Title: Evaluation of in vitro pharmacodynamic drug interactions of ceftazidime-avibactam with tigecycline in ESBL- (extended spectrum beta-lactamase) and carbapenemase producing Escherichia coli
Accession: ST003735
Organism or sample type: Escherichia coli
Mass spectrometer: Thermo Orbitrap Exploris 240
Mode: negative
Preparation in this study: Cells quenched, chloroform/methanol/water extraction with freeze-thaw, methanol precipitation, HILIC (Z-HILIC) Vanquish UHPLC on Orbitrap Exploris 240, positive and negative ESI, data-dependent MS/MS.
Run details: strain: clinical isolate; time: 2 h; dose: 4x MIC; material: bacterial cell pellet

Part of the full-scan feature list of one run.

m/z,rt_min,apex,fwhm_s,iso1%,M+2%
131.036,0.02,2.2e5,2,-,-
61.989,0.04,7.0e4,5,-,-
61.018,0.05,2.0e6,3,-,-
141.017,0.06,7.2e5,5,-,-
90.010,0.06,3.0e5,3,-,-
61.018,0.08,2.0e6,4,-,-
169.834,0.08,3.7e5,7,-,-
131.037,0.11,1.4e5,3,-,-
106.041,0.12,2.2e6,3,-,-
116.929,0.13,4.8e5,41,-,-
171.832,0.13,1.8e5,14,-,-
65.015,0.14,1.5e6,6,-,-
83.025,0.14,1.4e6,4,-,-
85.030,0.14,2.6e5,8,-,-
155.002,0.15,8.1e5,15,-,-
83.025,0.17,1.2e6,3,-,-
65.015,0.19,1.9e6,4,-,-
61.018,0.19,1.9e6,3,-,-
141.017,0.19,7.3e5,8,-,-
121.030,0.19,6.8e4,8,-,-
83.025,0.21,1.4e6,4,-,-
65.015,0.22,2.2e6,4,-,-
109.041,0.22,6.0e5,5,-,-
107.036,0.22,4.8e5,5,-,-
145.052,0.22,3.2e5,5,-,-
130.041,0.22,2.0e5,5,-,-
147.068,0.22,1.3e5,4,-,-
60.017,0.22,1.0e5,4,-,-
138.067,0.22,9.9e4,13,-,-
96.057,0.22,8.6e4,4,-,-
183.068,0.22,8.3e4,9,-,-
149.047,0.22,7.1e4,11,-,-
66.010,0.23,3.6e5,3,-,-
119.017,0.23,3.2e5,8,-,-
131.036,0.23,2.8e5,4,-,-
136.052,0.23,1.5e5,4,-,-
114.936,0.23,8.3e4,8,-,-
117.021,0.23,7.2e4,4,-,-
136.863,0.23,6.4e4,6,-,-
61.021,0.24,6.5e4,8,-,-
90.010,0.25,1.7e5,6,-,-
61.018,0.27,2.0e6,3,-,-
141.017,0.28,6.4e5,4,-,-
169.834,0.28,4.2e5,11,-,-
83.025,0.30,1.9e6,3,3,14
109.041,0.30,1.1e6,3,-,-
91.030,0.30,1.0e6,3,-,-
107.036,0.30,8.9e5,3,-,-
155.002,0.30,8.6e5,4,-,-
145.052,0.30,7.8e5,3,-,-
132.057,0.30,6.5e5,3,-,-
107.044,0.30,5.7e5,3,-,-
130.041,0.30,5.3e5,3,-,-
124.052,0.30,4.8e5,6,6,-
120.057,0.30,4.3e5,3,-,-
133.052,0.30,4.3e5,3,-,-
92.026,0.30,4.1e5,6,-,-
131.036,0.30,3.9e5,3,-,-
118.041,0.30,3.7e5,3,-,-
157.052,0.30,3.5e5,6,-,-
163.063,0.30,3.4e5,6,-,-
105.046,0.30,3.3e5,3,-,-
171.068,0.30,3.2e5,6,-,-
82.030,0.30,3.1e5,3,-,-
159.068,0.30,2.9e5,3,-,-
123.057,0.30,2.7e5,3,-,-
186.079,0.30,2.6e5,6,-,-
148.052,0.30,2.5e5,3,-,-
147.068,0.30,2.5e5,3,-,-
121.052,0.30,2.4e5,3,-,-
136.052,0.30,2.3e5,3,-,-
65.999,0.30,2.2e5,6,-,-
97.041,0.30,2.2e5,3,-,-
150.067,0.30,2.1e5,3,-,-
116.026,0.30,2.1e5,3,-,-
144.057,0.30,2.0e5,3,-,-
134.036,0.30,2.0e5,6,-,-
122.036,0.30,2.0e5,3,-,-
110.036,0.30,1.8e5,6,-,-
90.010,0.30,1.7e5,3,-,-
95.025,0.30,1.7e5,3,-,-
107.025,0.30,1.7e5,3,-,-
172.063,0.30,1.6e5,6,-,-
173.083,0.30,1.6e5,4,-,-
138.067,0.30,1.6e5,3,-,-
198.079,0.30,1.5e5,6,-,-
104.026,0.30,1.5e5,4,-,-
225.090,0.30,1.2e5,6,-,-
96.057,0.30,1.2e5,6,-,-
146.073,0.30,1.2e5,3,-,-
134.073,0.30,1.2e5,3,-,-
107.038,0.30,1.2e5,4,-,-
175.063,0.30,1.1e5,6,-,-
213.090,0.30,1.1e5,6,-,-
177.078,0.30,1.1e5,6,-,-
79.030,0.30,1.1e5,6,-,-
161.083,0.30,1.1e5,6,-,-
149.047,0.30,9.9e4,4,-,-
81.046,0.30,9.6e4,6,-,-
162.068,0.30,9.1e4,6,-,-
202.074,0.30,9.0e4,6,-,-
200.094,0.30,8.9e4,6,-,-
158.047,0.30,8.5e4,3,-,-
160.063,0.30,7.9e4,7,-,-
121.041,0.30,7.3e4,3,-,-
156.057,0.30,7.3e4,3,-,-
141.017,0.33,6.7e5,2,-,-
65.015,0.34,2.1e6,8,-,-
61.018,0.34,2.0e6,5,-,-
101.061,0.36,7.0e5,7,-,-
67.030,0.37,2.0e5,6,-,-
90.010,0.37,1.7e5,3,-,-
66.010,0.37,1.6e5,4,-,-
116.026,0.37,1.3e5,4,-,-
184.063,0.37,8.2e4,6,-,-
108.057,0.37,7.9e4,4,-,-
171.832,0.39,1.8e5,28,-,-
169.834,0.40,4.5e5,3,-,-
131.036,0.41,1.2e5,2,-,-
177.078,0.41,9.1e4,3,-,-
106.041,0.42,2.3e6,2,-,-
61.018,0.42,2.0e6,4,-,-
155.002,0.42,8.1e5,8,-,-
119.017,0.44,3.5e5,9,-,-
145.052,0.45,2.9e5,3,-,-
159.068,0.45,2.0e5,3,-,-
131.036,0.45,1.6e5,3,-,-
147.068,0.45,1.2e5,3,-,-
61.018,0.46,2.0e6,4,-,-
179.038,0.47,2.1e5,43,-,-
61.018,0.48,2.0e6,6,-,-
169.834,0.48,4.7e5,6,-,-
136.863,0.51,6.3e4,6,-,-
101.061,0.52,7.2e5,13,-,-
106.041,0.53,2.2e6,3,-,-
61.018,0.58,1.9e6,3,-,-
91.030,0.58,3.8e5,3,-,-
145.052,0.58,2.7e5,3,-,-
130.041,0.58,1.7e5,4,-,-
118.041,0.58,1.5e5,4,-,-
163.063,0.58,1.5e5,8,-,-
120.057,0.58,1.4e5,5,-,-
131.036,0.58,1.2e5,3,-,-
150.067,0.58,7.6e4,4,-,-
162.067,0.58,6.5e4,6,-,-
144.057,0.58,6.3e4,3,-,-
65.015,0.59,1.4e6,11,-,-
83.025,0.59,1.1e6,8,-,-
107.036,0.59,3.7e5,3,-,-
132.057,0.59,2.3e5,3,-,-
157.052,0.59,2.1e5,3,-,-
133.052,0.59,1.8e5,5,-,-
148.052,0.59,1.1e5,3,-,-
122.036,0.59,1.0e5,4,-,-
200.094,0.59,8.3e4,3,-,-
66.010,0.59,8.2e4,5,-,-
138.067,0.59,7.1e4,8,-,-
190.074,0.59,7.1e4,3,-,-
90.010,0.59,6.6e4,3,-,-
83.025,0.63,8.9e5,9,-,-
155.002,0.64,8.0e5,9,-,-
171.068,0.64,2.7e5,3,-,-
186.079,0.64,2.0e5,3,-,-
198.079,0.64,1.6e5,3,-,-
159.068,0.64,1.6e5,3,-,-
213.090,0.64,1.2e5,3,-,-
172.063,0.64,1.1e5,3,-,-
225.090,0.64,1.1e5,3,-,-
210.079,0.64,9.8e4,2,-,-
185.084,0.64,9.1e4,2,-,-
173.083,0.64,9.1e4,6,-,-
183.068,0.64,8.8e4,2,-,-
189.078,0.64,8.8e4,4,-,-
175.063,0.64,8.6e4,7,-,-
212.094,0.64,8.6e4,3,-,-
184.063,0.64,8.3e4,2,-,-
237.090,0.64,7.0e4,3,-,-
187.063,0.64,6.7e4,6,-,-
485.069,0.66,2.1e5,4,-,-
160.936,0.66,7.7e4,3,-,-
61.021,0.66,6.6e4,2,-,-
486.433,0.67,1.4e5,4,-,-
567.511,0.68,1.5e6,4,35,18
727.566,0.68,6.1e5,3,59,-
581.526,0.68,5.3e5,4,-,-
167.837,0.68,5.2e5,40,-,-
169.834,0.68,4.7e5,15,-,-
651.605,0.68,4.3e5,3,39,-
609.558,0.68,4.0e5,4,-,-
697.556,0.68,3.7e5,4,42,-
625.505,0.68,3.6e5,3,48,-
637.552,0.68,3.2e5,3,-,-
66.172,0.68,2.9e5,2,-,-
569.472,0.68,2.7e5,3,-,-
609.521,0.68,2.6e5,3,-,-
487.437,0.68,2.5e5,4,-,-
315.076,0.68,2.3e5,4,-,-
597.582,0.68,1.8e5,2,-,-
529.484,0.68,1.4e5,4,-,-
662.442,0.68,1.3e5,2,-,-
310.275,0.69,1.7e6,3,14,-
313.079,0.69,1.6e6,5,-,-
366.338,0.69,1.6e6,4,25,-
571.497,0.69,8.9e5,4,45,27
667.546,0.69,6.9e5,3,39,-
351.233,0.69,6.5e5,4,-,-
489.278,0.69,5.9e5,5,34,-
471.442,0.69,5.4e5,3,-,-
412.380,0.69,4.8e5,3,-,-
598.516,0.69,4.3e5,5,-,-
352.323,0.69,4.3e5,3,-,-
715.545,0.69,4.2e5,2,63,-
485.421,0.69,4.1e5,4,-,-
575.577,0.69,4.0e5,4,54,-
513.489,0.69,3.8e5,4,-,-
119.017,0.69,3.8e5,15,-,-
384.349,0.69,3.7e5,4,-,-
539.479,0.69,3.7e5,5,40,-
338.307,0.69,3.6e5,4,-,-
85.030,0.69,3.6e5,25,-,-
443.411,0.69,3.4e5,3,-,-
425.307,0.69,3.4e5,3,-,-
726.558,0.69,3.2e5,3,-,-
328.286,0.69,3.2e5,4,-,-
555.536,0.69,3.2e5,4,-,-
352.213,0.69,3.1e5,6,-,-
166.041,0.69,3.1e5,4,-,-
297.047,0.69,3.0e5,6,-,-
385.369,0.69,3.0e5,4,-,-
499.400,0.69,2.6e5,2,-,-
653.536,0.69,2.6e5,2,-,-
599.528,0.69,2.6e5,4,-,-
452.375,0.69,2.5e5,4,-,-
501.417,0.69,2.5e5,2,-,-
324.291,0.69,2.5e5,4,-,-
441.359,0.69,2.5e5,2,-,-
445.390,0.69,2.4e5,4,-,-
471.406,0.69,2.4e5,2,-,-
529.317,0.69,2.4e5,4,-,-
543.465,0.69,2.4e5,5,-,-
91.022,0.69,2.3e5,6,-,-
441.395,0.69,2.2e5,2,-,-
251.059,0.69,2.2e5,5,-,-
483.406,0.69,2.1e5,2,-,-
626.547,0.69,2.0e5,3,-,-
427.416,0.69,2.0e5,3,-,-
477.468,0.69,2.0e5,4,-,-
639.521,0.69,2.0e5,2,-,-
459.406,0.69,1.9e5,3,-,-
380.354,0.69,1.9e5,2,-,-
513.453,0.69,1.8e5,2,-,-
651.520,0.69,1.8e5,4,-,-
731.540,0.69,1.7e5,2,-,-
747.536,0.69,1.7e5,2,67,-
725.551,0.69,1.6e5,2,-,-
429.323,0.69,1.6e5,3,-,-
571.530,0.69,1.6e5,2,-,-
611.562,0.69,1.5e5,2,-,-
583.532,0.69,1.4e5,4,-,-
360.291,0.69,1.3e5,4,-,-
457.390,0.69,1.2e5,3,-,-
511.473,0.69,1.2e5,3,-,-
493.499,0.70,2.0e6,4,34,7
417.323,0.70,2.0e6,4,23,-
423.421,0.70,1.7e6,4,32,-
449.437,0.70,1.5e6,4,37,-
428.375,0.70,1.4e6,4,24,-
465.468,0.70,1.4e6,4,39,-
419.230,0.70,1.4e6,4,22,80
535.546,0.70,1.4e6,4,46,-
403.236,0.70,1.3e6,4,21,-
353.343,0.70,1.3e6,5,27,-
396.219,0.70,1.2e6,4,20,-
491.484,0.70,1.2e6,4,40,-
507.515,0.70,9.7e5,4,48,-
396.349,0.70,9.6e5,4,30,-
577.593,0.70,9.1e5,3,42,-
351.327,0.70,8.1e5,4,-,-
372.312,0.70,8.0e5,4,28,-
549.562,0.70,7.6e5,4,36,-
395.390,0.70,7.6e5,5,32,-
533.530,0.70,6.1e5,4,46,-
223.134,0.70,5.8e5,7,-,-
619.639,0.70,5.5e5,4,52,-
296.260,0.70,5.3e5,3,-,-
379.359,0.70,5.2e5,5,-,-
415.307,0.70,5.2e5,6,-,-
381.248,0.70,4.9e5,6,-,-
423.385,0.70,4.9e5,4,-,-
442.391,0.70,4.9e5,4,-,-
426.359,0.70,4.7e5,4,-,-
393.375,0.70,4.7e5,4,-,-
435.421,0.70,4.4e5,3,-,-
414.359,0.70,4.1e5,4,-,-
443.374,0.70,4.0e5,4,-,-
437.437,0.70,3.9e5,4,-,-
403.289,0.70,3.9e5,6,-,-
443.248,0.70,3.9e5,4,-,-
313.286,0.70,3.9e5,3,-,-
591.608,0.70,3.8e5,3,-,-
633.655,0.70,3.6e5,3,-,-
359.317,0.70,3.5e5,6,-,-
401.364,0.70,3.4e5,4,-,-
527.468,0.70,3.3e5,3,-,-
369.349,0.70,3.3e5,4,-,-
459.370,0.70,3.2e5,3,-,-
444.370,0.70,3.1e5,3,-,-
282.244,0.70,3.1e5,2,-,-
463.452,0.70,3.0e5,4,-,-
399.348,0.70,3.0e5,7,-,-
425.364,0.70,3.0e5,4,-,-
387.349,0.70,2.9e5,4,-,-
465.432,0.70,2.9e5,4,-,-
270.208,0.70,2.9e5,4,-,-
400.344,0.70,2.9e5,6,-,-
429.395,0.70,2.9e5,4,-,-
415.343,0.70,2.8e5,2,-,-
848.533,0.70,2.7e5,4,-,-
507.478,0.70,2.7e5,3,-,-
479.483,0.70,2.6e5,4,-,-
457.354,0.70,2.6e5,2,-,-
430.354,0.70,2.5e5,5,-,-
429.359,0.70,2.3e5,2,-,-
505.499,0.70,2.3e5,2,-,-
511.448,0.70,2.2e5,3,-,-
350.307,0.70,2.2e5,3,-,-
397.239,0.70,2.2e5,4,-,-
371.281,0.70,2.1e5,2,-,-
617.624,0.70,2.1e5,3,-,-
481.426,0.70,1.9e5,3,-,-
357.265,0.70,1.9e5,3,-,-
388.307,0.70,1.8e5,2,-,-
167.038,0.70,1.6e5,4,-,-
356.318,0.70,1.4e5,2,-,-
469.463,0.70,1.3e5,2,-,-
420.251,0.71,2.0e6,6,25,-
412.344,0.71,1.3e6,5,20,-
349.242,0.71,1.3e6,5,19,-
389.291,0.71,1.2e6,5,24,-
453.395,0.71,9.7e5,4,28,-
437.241,0.71,9.6e5,5,21,-
428.338,0.71,9.3e5,5,-,-
406.235,0.71,6.1e5,4,-,-
410.328,0.71,5.6e5,4,28,-
386.328,0.71,5.3e5,3,-,-
401.328,0.71,5.0e5,5,-,-
381.338,0.71,4.4e5,9,-,-
94.981,0.71,4.3e5,33,-,-
421.406,0.71,4.3e5,3,-,-
301.275,0.71,4.2e5,6,-,-
343.322,0.71,3.6e5,3,-,-
370.297,0.71,3.4e5,2,-,-
357.302,0.71,3.4e5,4,-,-
167.072,0.71,3.2e5,5,-,-
700.562,0.71,3.0e5,3,-,-
399.312,0.71,2.7e5,2,-,-
358.297,0.71,2.3e5,4,-,-
387.312,0.71,2.3e5,6,-,-
401.291,0.71,2.1e5,3,-,-
413.328,0.71,1.9e5,2,-,-
220.147,0.71,1.7e5,4,-,-
361.296,0.71,1.6e5,3,-,-
527.337,0.71,1.5e5,3,-,-
209.155,0.71,1.4e5,4,-,-
320.162,0.72,8.1e5,5,-,-
317.140,0.72,7.8e5,4,-,-
714.578,0.72,7.7e5,4,-,-
435.315,0.72,5.3e5,4,-,-
455.317,0.72,4.9e5,4,-,-
262.181,0.72,3.7e5,5,-,-
359.280,0.72,2.9e5,5,-,-
481.333,0.72,2.6e5,4,-,-
375.312,0.72,2.4e5,3,-,-
181.087,0.72,2.3e5,4,-,-
641.090,0.72,2.0e5,6,-,-
395.354,0.72,1.9e5,3,-,-
383.354,0.72,1.8e5,2,-,-
353.216,0.73,1.9e6,4,25,-
337.311,0.73,1.9e6,5,25,-
298.166,0.73,9.3e5,4,-,-
408.215,0.73,7.5e5,6,-,-
365.237,0.73,6.0e5,4,-,-
623.598,0.73,5.5e5,4,-,-
489.325,0.73,5.5e5,5,-,-
347.227,0.73,5.5e5,5,-,-
417.251,0.73,4.0e5,7,-,-
421.300,0.73,3.4e5,4,-,-
686.547,0.73,3.4e5,3,-,-
301.166,0.73,3.2e5,11,-,-
389.274,0.73,3.2e5,5,-,-
409.263,0.73,2.7e5,3,-,-
335.227,0.73,2.2e5,3,-,-
402.232,0.73,1.8e5,4,-,-
658.516,0.74,2.2e6,4,39,-
700.436,0.74,1.4e6,3,38,-
309.280,0.74,1.4e6,7,27,-
167.144,0.74,1.2e6,4,-,-
714.451,0.74,1.2e6,4,53,-
239.165,0.74,1.1e6,5,-,-
656.500,0.74,9.3e5,5,42,-
